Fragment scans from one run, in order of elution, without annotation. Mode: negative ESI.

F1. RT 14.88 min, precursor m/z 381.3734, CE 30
53.9086 87
67.9732 94
87.0087 89
162.1906 100
287.1521 95

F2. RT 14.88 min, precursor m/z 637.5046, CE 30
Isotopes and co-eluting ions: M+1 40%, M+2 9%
109.7460 93
175.3884 100
185.9980 84
317.3348 92
574.7758 88

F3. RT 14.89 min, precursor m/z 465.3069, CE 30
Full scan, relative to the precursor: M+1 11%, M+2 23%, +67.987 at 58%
55.0391 16
59.0138 100
61.9883 16
405.2880 30

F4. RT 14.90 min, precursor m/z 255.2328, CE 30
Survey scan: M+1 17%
255.0865 1
255.1229 1
255.1606 1
255.1970 11
255.2324 100
255.2596 2
255.2865 1
255.3022 1

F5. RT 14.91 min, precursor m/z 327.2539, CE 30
54.9742 18
59.0137 44
102.0909 17
130.9697 21
327.2562 100

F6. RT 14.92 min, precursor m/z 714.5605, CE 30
253.2173 2
265.2170 31
279.2328 100
280.2362 7
434.3028 4
452.3152 10
466.3292 2

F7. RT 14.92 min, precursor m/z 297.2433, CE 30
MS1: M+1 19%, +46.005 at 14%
194.2216 4
297.2435 100

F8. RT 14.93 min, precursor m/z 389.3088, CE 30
59.0138 100
66.3979 3
87.0084 7
95.5430 4
132.2315 3
151.3219 3
155.3289 3
200.3141 3

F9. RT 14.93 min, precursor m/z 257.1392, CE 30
57.0347 29
59.0139 37
83.0505 36
87.0088 57
153.0924 53
197.0823 26
257.1409 100

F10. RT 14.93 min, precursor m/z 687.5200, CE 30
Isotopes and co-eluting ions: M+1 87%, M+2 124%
84.2210 11
106.8093 12
144.7094 13
239.2019 100
365.9386 13
380.4938 12

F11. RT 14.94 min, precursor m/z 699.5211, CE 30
131.0151 3
241.2172 30
255.2345 5
281.2094 4
281.2191 2
281.2486 100
436.2818 9
598.1982 3

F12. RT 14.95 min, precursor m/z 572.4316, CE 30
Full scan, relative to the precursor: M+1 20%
83.6404 7
106.3009 7
146.3003 6
152.0373 7
164.4697 8
260.7729 6
572.4319 100

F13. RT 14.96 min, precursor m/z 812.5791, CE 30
140.0119 4
267.2350 3
269.2485 28
281.2485 100
282.2527 6
307.2639 38
403.2630 13
466.2970 5
730.5392 22
812.5840 12

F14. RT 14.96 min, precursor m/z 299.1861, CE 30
59.0140 100
87.0089 57
299.1886 100

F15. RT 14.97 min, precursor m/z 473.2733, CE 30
59.0138 100
60.0520 20
87.0092 35
262.2999 21

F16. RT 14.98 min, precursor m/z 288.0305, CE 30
59.0138 100
185.9627 6
203.9734 9
227.9729 15
228.9807 3

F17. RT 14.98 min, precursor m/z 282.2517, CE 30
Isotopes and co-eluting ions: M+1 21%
62.0288 7
63.9552 6
102.9358 7
237.0642 6
282.2517 100

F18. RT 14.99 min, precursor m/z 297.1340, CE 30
261.1801 100

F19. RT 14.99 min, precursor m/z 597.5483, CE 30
151.1523 100

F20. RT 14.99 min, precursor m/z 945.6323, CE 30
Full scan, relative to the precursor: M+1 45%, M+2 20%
100.9335 100
158.9750 61
269.7317 8
692.9857 9

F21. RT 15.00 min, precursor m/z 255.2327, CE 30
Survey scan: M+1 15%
87.0087 1
255.2325 100

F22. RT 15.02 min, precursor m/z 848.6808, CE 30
162.9111 4
168.0431 38
169.0478 5
269.2479 7
295.2666 10
296.2680 10
773.6204 10
774.6214 100
775.6210 10
796.2837 5

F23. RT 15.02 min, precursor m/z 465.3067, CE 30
59.0138 100
64.9561 15
87.0088 15
405.2875 36

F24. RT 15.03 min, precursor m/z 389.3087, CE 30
59.0138 100
87.0087 5
97.0659 5
210.2048 4

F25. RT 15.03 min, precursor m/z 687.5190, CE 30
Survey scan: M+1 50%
123.8617 39
267.2333 100

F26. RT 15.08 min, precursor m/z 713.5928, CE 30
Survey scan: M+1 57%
92.0942 17
184.8098 18
253.2175 27
265.2170 100
265.9247 20
267.2325 36
279.2338 71
466.3352 19
476.2552 17

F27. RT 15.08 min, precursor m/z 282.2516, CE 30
77.5369 6
282.2518 100

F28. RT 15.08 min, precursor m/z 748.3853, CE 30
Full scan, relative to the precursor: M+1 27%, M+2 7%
91.2238 100
124.3795 77
128.3511 97
204.2016 96
415.9267 93
624.1318 90

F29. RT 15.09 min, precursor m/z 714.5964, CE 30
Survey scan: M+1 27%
143.1193 6
148.0466 6
251.2020 25
253.2174 17
265.2169 100
266.2224 9
267.2339 33
279.2336 51
466.3290 9
634.9334 6

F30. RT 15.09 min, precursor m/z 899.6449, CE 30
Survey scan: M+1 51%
141.0169 100
294.1300 4
328.2627 4
743.6069 36
744.6055 5
877.8518 4

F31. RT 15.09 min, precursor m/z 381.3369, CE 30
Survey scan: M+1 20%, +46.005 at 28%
109.0531 13
132.1725 14
329.3808 14
381.3333 100

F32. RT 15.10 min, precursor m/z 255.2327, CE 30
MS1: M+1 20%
87.0086 1
255.2324 100

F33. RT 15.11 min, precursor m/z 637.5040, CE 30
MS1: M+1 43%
67.2525 57
87.4020 56
90.5794 65
108.7846 56
200.1880 53
324.7408 69
407.5331 70
589.5436 100

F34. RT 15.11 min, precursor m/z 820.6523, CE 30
168.0436 19
269.2482 30
283.2630 7
291.2340 23
691.4752 7
743.5989 7
744.6077 12
745.6129 30
746.6140 100

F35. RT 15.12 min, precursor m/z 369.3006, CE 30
53.7043 17
54.2870 17
59.0137 31
66.6828 17
74.7604 18
99.0083 20
129.5832 18
148.7043 16
202.6024 18
369.3049 100

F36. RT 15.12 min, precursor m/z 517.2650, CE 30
59.0139 100
70.9165 28
97.0657 36
202.0130 29

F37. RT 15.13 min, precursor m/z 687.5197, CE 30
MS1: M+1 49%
87.0088 90
97.0660 84
99.0452 57
100.9335 100
112.9852 59
113.0609 73
121.0288 54
127.0400 57
158.9761 80
239.2001 65

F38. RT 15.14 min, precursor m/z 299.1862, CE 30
57.0350 32
59.0139 84
84.9466 26
87.0092 65
217.0031 51
237.9324 34
299.1892 100

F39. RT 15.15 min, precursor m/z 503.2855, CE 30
59.0139 100
61.9885 32
159.0660 32
212.0092 30
429.9899 31

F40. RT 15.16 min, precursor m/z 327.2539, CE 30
59.0139 55
112.0320 18
113.0603 20
309.2426 30
327.2562 100

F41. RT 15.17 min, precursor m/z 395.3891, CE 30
51.9827 10
107.9877 10
157.8685 10
174.8563 10
364.3633 10
395.3917 100

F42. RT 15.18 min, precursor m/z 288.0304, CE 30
59.0138 100
185.9629 6
203.9724 12
227.9734 14
228.9803 3

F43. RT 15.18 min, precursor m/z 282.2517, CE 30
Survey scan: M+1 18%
76.4588 6
105.9398 8
282.2520 100

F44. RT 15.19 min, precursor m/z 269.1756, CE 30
251.1657 51
269.1768 100

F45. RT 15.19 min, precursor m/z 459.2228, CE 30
59.0138 100
97.0653 32
113.0609 24
114.9469 22

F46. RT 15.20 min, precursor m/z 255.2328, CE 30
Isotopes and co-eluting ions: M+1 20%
87.0085 1
255.2324 100

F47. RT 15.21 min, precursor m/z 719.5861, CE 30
140.0114 4
196.0383 3
241.2170 3
269.2484 100
270.2520 80
271.2547 3
361.1334 4
467.2971 4

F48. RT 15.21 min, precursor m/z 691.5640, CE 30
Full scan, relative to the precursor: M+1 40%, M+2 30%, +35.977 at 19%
134.0104 72
303.5389 100
495.5543 77
507.1822 72

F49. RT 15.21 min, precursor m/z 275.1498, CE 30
57.9774 34
59.0139 56
99.0452 33
143.0717 54
215.0931 29
275.1516 100

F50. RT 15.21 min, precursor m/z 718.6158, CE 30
140.0118 3
241.2177 3
269.2485 100
270.2517 8
466.2937 3

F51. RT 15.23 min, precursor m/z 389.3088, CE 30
59.0138 100
87.0089 7
113.0607 4
347.9481 4

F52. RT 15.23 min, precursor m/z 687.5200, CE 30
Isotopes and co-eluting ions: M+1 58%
82.2679 86
277.7420 100
377.0177 84
430.9235 80

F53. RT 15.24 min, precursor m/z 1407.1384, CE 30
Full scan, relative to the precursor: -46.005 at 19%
303.2325 100
464.3148 19
651.3248 7
675.6689 7
750.5483 33

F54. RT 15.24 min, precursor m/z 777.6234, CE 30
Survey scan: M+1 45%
121.0293 100
283.2650 5
329.2487 6
330.2530 5
331.7770 4
461.3318 4
747.5493 4
777.6303 6

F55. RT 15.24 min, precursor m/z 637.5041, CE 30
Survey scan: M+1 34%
76.8887 97
89.5508 95
92.3759 90
117.9566 100
124.1521 87
217.5652 97
299.4461 97

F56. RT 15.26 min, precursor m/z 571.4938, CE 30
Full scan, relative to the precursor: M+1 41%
93.0072 91
110.0257 100
141.9475 94
277.2939 87

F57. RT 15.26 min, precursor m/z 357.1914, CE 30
59.0139 100
87.0091 45
95.1023 32
143.0707 51
357.1886 66

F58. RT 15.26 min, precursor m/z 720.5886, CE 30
269.2486 93
270.2520 100
271.2550 38
361.1335 13
425.9761 10

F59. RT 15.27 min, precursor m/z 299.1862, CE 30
59.0138 76
87.0090 65
299.1895 100

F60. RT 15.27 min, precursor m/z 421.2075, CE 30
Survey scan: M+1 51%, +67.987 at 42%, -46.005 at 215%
56.2694 97
59.0138 100
64.2765 79
71.5540 81
74.2378 82
154.4792 72
226.2157 84
265.1660 79

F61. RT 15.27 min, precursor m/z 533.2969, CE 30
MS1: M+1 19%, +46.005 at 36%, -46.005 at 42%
59.0137 100
69.9220 80
132.0424 89
343.1736 89

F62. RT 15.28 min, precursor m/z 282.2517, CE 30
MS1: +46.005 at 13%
72.6379 7
142.2660 7
216.6005 7
282.2515 100

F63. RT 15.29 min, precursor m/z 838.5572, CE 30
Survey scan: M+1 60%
110.9833 3
173.8057 3
281.2484 100
282.2548 4
295.2642 48
296.2636 4
339.2803 3
432.9919 3
478.2878 3
756.5558 26

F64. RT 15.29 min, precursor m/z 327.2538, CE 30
53.9138 53
59.0137 100
80.9632 56
98.9684 59
103.1308 54
106.0507 65
124.9759 55
164.1132 54

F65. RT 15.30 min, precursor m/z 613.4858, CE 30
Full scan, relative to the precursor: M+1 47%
150.0258 100
173.1176 93
343.2208 86

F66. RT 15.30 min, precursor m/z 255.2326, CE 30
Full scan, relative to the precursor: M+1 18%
87.0086 1
255.2324 100

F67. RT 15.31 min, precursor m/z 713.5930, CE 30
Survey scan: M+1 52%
96.7068 67
119.8793 67
194.4136 69
265.2192 100
487.6501 67

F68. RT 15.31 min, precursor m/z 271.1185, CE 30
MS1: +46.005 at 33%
59.0140 44
75.0559 42
87.0087 59
126.0411 30
209.1588 33
225.1855 38
271.1203 100

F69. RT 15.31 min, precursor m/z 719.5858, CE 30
79.0907 8
113.0245 22
133.9285 8
140.0117 8
269.2484 100
270.2511 59
281.2516 13
293.0716 16
296.0475 8
361.1339 28

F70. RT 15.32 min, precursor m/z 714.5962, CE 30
101.0243 41
265.2180 100
267.2343 40
523.7216 36

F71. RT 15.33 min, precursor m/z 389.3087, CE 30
59.0138 100
63.3486 5
86.4053 5
95.9530 5
150.7852 5
156.4181 6
211.5618 5

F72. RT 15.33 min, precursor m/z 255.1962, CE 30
98.9327 7
255.1971 100

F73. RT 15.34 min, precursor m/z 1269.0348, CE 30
281.7846 84
295.2647 100
596.6913 85
842.7637 96

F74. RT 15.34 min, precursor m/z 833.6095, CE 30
168.0433 47
269.2495 5
281.2492 8
461.8250 5
773.6187 100
773.8002 5
774.6166 14

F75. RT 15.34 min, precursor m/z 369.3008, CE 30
59.0139 100
103.0242 76
144.0550 73
284.3360 82

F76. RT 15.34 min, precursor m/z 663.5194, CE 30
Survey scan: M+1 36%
95.6496 95
130.0697 82
233.0607 100
253.4982 87

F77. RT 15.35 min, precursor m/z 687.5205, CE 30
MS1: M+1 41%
139.0514 94
179.4303 96
206.0457 100

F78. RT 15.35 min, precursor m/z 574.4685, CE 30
61.9883 100
64.0342 57
260.9668 60

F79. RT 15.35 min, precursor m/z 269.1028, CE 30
225.1504 100

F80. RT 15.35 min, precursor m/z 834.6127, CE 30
168.0429 58
271.8643 10
281.2486 14
301.2199 23
325.3133 30
746.6045 14
773.6123 25
774.6187 100

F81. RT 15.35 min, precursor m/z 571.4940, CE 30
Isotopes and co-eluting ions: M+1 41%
60.6809 91
65.6660 100
93.7445 90
346.3335 89

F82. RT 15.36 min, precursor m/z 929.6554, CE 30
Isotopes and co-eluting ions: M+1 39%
96.9459 3
141.0169 100
142.0202 3
168.0435 10
185.0696 3
702.5432 4
773.6187 34
774.6247 4
894.7339 3

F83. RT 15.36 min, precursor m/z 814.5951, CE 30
217.2228 21
267.2328 47
269.2405 21
281.2477 100
307.2664 20
405.2780 40
732.5449 22
814.5907 44

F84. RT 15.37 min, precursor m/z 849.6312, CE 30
122.9849 2
168.0430 49
169.0465 8
170.0475 3
773.6171 5
774.6207 29
775.6237 100
776.6271 6

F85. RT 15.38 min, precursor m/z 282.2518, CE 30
78.9869 7
119.9870 6
199.8063 7
282.2524 100

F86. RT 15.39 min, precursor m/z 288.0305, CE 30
59.0138 100
185.9628 4
203.9729 12
227.9728 13
228.9807 4

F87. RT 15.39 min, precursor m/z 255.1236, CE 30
255.1618 1
255.1968 11
255.2325 100
255.2596 2

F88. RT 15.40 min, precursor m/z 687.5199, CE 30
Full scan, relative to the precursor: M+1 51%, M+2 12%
109.7337 97
150.2070 84
230.2408 100

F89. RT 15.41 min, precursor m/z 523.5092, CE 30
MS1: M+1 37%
58.1682 5
61.7972 2
77.7453 2
89.6505 2
126.5886 2
164.4453 2
208.5316 2
262.3671 2
475.4969 2
523.5100 100

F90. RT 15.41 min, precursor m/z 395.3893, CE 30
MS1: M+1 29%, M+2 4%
123.9056 1
395.3897 100

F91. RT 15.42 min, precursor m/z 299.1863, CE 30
59.0139 100
74.0845 30
87.0087 70
124.1200 33
133.0303 35
166.9484 41
217.0024 34

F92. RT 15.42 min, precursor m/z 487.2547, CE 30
59.0139 100
87.0090 38
221.1256 33

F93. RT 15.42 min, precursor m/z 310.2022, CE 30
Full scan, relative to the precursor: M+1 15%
98.0249 100
101.1725 46
101.7028 37
177.5861 43
225.2010 40

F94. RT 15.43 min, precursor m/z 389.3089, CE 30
50.1381 5
56.3543 4
59.0138 100
87.0089 7
95.6191 4

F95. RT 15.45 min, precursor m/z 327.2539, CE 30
59.0139 57
88.0885 20
113.0614 32
142.9019 18
221.0340 23
309.2429 21
320.0452 19
327.2563 100

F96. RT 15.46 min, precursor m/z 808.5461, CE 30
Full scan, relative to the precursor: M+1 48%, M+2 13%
279.2328 100
280.2363 5
446.3044 5
464.3140 9
726.5437 19
727.5461 2

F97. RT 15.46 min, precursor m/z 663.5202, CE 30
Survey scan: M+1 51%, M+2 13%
347.8479 69
392.1017 100
492.3330 80
508.2514 73

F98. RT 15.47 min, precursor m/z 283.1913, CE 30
239.1998 33
283.1939 100

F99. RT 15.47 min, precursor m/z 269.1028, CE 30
59.0141 100

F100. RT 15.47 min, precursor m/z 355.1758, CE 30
59.0137 100
87.0085 95
89.9191 73
121.1479 81

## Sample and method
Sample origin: Caenorhabditis elegans
Acquired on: Thermo Orbitrap ID-X Tribrid
Method: negative mode lipidomics, C18
Genotype: wild type
Time: day 1 adult
Medium: NGM plates with OP50, 51 mM NaCl
Material: whole worms (day 1 adults)
Sample: sample source: C.Elegans tissue
Title: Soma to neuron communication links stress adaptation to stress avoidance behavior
